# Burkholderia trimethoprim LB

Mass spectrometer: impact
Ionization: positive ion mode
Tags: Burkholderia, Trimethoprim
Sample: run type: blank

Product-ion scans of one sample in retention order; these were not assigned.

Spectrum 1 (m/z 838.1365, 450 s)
- +++, >30%: 245.1133	838.1335
- ++, 5-30%: 653.3615	583.3236	246.1161	340.1624	453.2461	342.1810	70.0650	455.2650	827.4297
- +, <5%: 654.3638	584.3276	226.1193	296.1975	638.3514	472.2932	101.0710	197.1286	355.1614	86.0963	828.4287	425.2517	427.2695	356.1470	173.1291

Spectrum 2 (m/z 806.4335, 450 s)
- +++, >30%: 230.1135	806.4316
- ++, 5-30%: 231.1166	70.0649	611.3550	213.0873	365.2185	594.3264	183.1492	337.2240
- +, <5%: 245.1187	155.0812	211.1434	774.4214	133.0607	612.3591	302.1507	310.2122	229.1541	360.1923	512.2885	399.2032

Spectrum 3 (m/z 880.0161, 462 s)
- +++, >30%: 344.1818	880.0132	227.1023
- ++, 5-30%: 832.5283	345.1861	424.2559	583.3238	325.1878	833.5293	199.1082	310.2121	245.1138	229.1179	409.2826	70.0649	169.1332	226.1193	247.1279	197.1280
- +, <5%: 326.1716	213.1594	584.3282	455.2676	521.3077	346.1885	342.1815	472.2419	228.1056

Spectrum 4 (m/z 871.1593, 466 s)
- +++, >30%: 344.1818	871.1567
- ++, 5-30%: 227.1025	653.3616	583.3230	345.1852	453.2456	340.1616	342.1815	455.2639	199.1074	226.1186	70.0655	229.1180	584.3285	296.1968	842.9855	654.3643	247.1293	245.1140	843.4836
- +, <5%: 638.3508	454.2438	197.1288	472.2920	425.2523	326.1712	230.1151

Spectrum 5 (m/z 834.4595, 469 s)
- +++, >30%: 344.1816	834.4566	742.4166	227.1021
- ++, 5-30%: 583.3235	743.4171	310.2128	245.1156	345.1845	199.1080	211.1446	643.3483	229.1549	70.0653	316.1318	409.2816	584.3256	229.1176	342.1834	183.1494	455.2654	86.0955	185.0918	247.1289
- +, <5%: 120.0807

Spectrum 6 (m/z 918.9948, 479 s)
- +++, >30%: 344.1815	918.9928
- ++, 5-30%: 227.1027	345.1849	910.4883	245.1135	472.2412	229.1183	583.3250	199.1077
- +, <5%: 70.0648	242.1499	229.1538	424.2920	86.0962	911.4893	326.1719	668.4156	101.0711	247.1297	454.2298	244.1291	504.2713	226.1555	340.1331	342.1815

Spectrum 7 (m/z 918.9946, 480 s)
- +++, >30%: 344.1811	918.9923
- ++, 5-30%: 227.1021	345.1840	910.4832	245.1130	583.3235	424.2918	86.0962	199.1074	472.2388	247.1283	911.4865	229.1174	229.1544
- +, <5%: 668.4091	70.0655	101.0709	326.1706	454.2290	230.1158	342.1790	244.1292	228.1062	242.1493	584.3267	669.4104	226.1540

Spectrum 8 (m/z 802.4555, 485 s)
- +++, >30%: 360.1926
- ++, 5-30%: 361.1955	344.1824	263.1396	245.1142	799.4546	800.4617	70.0649	229.1556	227.1027	799.9556	802.4568	696.4008	800.1306	671.4106	799.7975	583.3248	696.9036	672.4136	800.7913	345.1844	211.1440
- +, <5%: 310.2125	342.1824	459.2607	86.0967	244.1288	199.1084

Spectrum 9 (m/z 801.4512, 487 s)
- +++, >30%: 360.1921
- ++, 5-30%: 263.1392	801.4492	229.1553	245.1136	344.1819	361.1941	799.4569	70.0649	799.7942	798.9502	671.4089	227.1022	696.3974	696.9009	799.1246	230.1151	244.1307	583.3226	183.1488	215.1391	197.1275	459.2588	672.4178	211.1446	296.1976
- +, <5%: 72.0803	86.0964

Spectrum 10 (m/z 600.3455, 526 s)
- +++, >30%: 229.1546	70.0651
- ++, 5-30%: 230.1134	600.3433	230.1582	261.1345	183.1496	233.1385
- +, <5%: 365.1865	155.0814	120.0798	255.1132	86.0960	217.1339

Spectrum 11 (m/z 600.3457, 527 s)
- +++, >30%: 229.1544	230.1132	70.0650
- ++, 5-30%: 600.3428	230.1570	183.1489	337.1919	261.1356	233.1407	365.1837	217.1346
- +, <5%: 86.0965	174.1276	116.0705

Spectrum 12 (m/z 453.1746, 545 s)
- +++, >30%: 453.1729
- ++, 5-30%: 281.1000	195.0626	367.1379
- +, <5%: 70.0651

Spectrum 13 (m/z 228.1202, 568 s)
- +++, >30%: 217.1137	208.1082
- ++, 5-30%: 140.0388	158.0493

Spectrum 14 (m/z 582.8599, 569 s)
- +++, >30%: 395.2326	582.8583	395.7342	404.2383
- ++, 5-30%: 404.7399	396.2358	405.2404	376.2595
- +, <5%: 396.7354

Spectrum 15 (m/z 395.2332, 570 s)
- +++, >30%: 395.2325	376.2597	302.1862
- ++, 5-30%: 377.2628	275.1751	303.1891	217.1134	292.2016	293.1863	378.2663
- +, <5%: 218.1292	208.1093	209.1286	276.1790	348.1592

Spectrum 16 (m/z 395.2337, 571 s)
- +++, >30%: 395.2326	376.2593	302.1862	377.2631
- ++, 5-30%: 275.1757	303.1892	293.1869	292.2022	217.1139
- +, <5%: 378.2659	209.1288	218.1287	276.1771	358.2502	208.1088

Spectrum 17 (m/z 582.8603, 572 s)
- +++, >30%: 395.2325	582.8582	404.2382	395.7343
- ++, 5-30%: 404.7399	396.2356	405.2411	376.2579
- +, <5%: 396.7349

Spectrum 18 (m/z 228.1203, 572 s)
- +++, >30%: 217.1130	208.1080	140.0371
- ++, 5-30%: 192.0913

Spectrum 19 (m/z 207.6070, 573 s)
- +++, >30%: 207.6061	140.0375
- ++, 5-30%: 158.0485

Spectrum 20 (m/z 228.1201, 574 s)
- +++, >30%: 217.1135	208.1072
- ++, 5-30%: 140.0381	158.0498

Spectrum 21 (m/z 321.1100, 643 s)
- +++, >30%: 124.9908	278.0911	143.0014	321.1096
- ++, 5-30%: 69.0333	235.0726	244.0776	201.0597	229.0382	192.0545	161.0121	87.0450	210.0650	100.9910	315.0747	247.0482	167.0464	149.0363	211.0269	297.0629	158.0419	185.0109

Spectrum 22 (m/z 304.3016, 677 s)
- +++, >30%: 304.3016	91.0549	212.2375
- ++, 5-30%: 92.0575	213.2409

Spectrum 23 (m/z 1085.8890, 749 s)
- +++, >30%: 332.3310
- ++, 5-30%: 333.3343	1085.8903
- +, <5%: 334.3362

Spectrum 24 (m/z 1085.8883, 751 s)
- +++, >30%: 332.3314
- ++, 5-30%: 333.3350	1085.8900
- +, <5%: 334.3401

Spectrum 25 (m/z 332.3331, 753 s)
- +++, >30%: 332.3331	91.0549	240.2693
- ++, 5-30%: 92.0576	241.2728

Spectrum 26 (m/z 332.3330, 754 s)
- +++, >30%: 332.3331	91.0548	240.2690
- ++, 5-30%: 92.0576	241.2727

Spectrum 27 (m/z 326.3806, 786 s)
- +++, >30%: 326.3804	186.2221
- ++, 5-30%: 187.2249	184.2060
- +, <5%: 85.1012	71.0853

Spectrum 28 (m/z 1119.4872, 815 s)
- +++, >30%: 155.0702
- ++, 5-30%: 241.1061	69.0331	156.0733	327.1434
- +, <5%: 1119.4836	499.2129	173.0811	413.1813	259.1187

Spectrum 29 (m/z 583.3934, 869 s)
- +++, >30%: 583.3915

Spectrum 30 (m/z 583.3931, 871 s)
- +++, >30%: 583.3911	583.8929
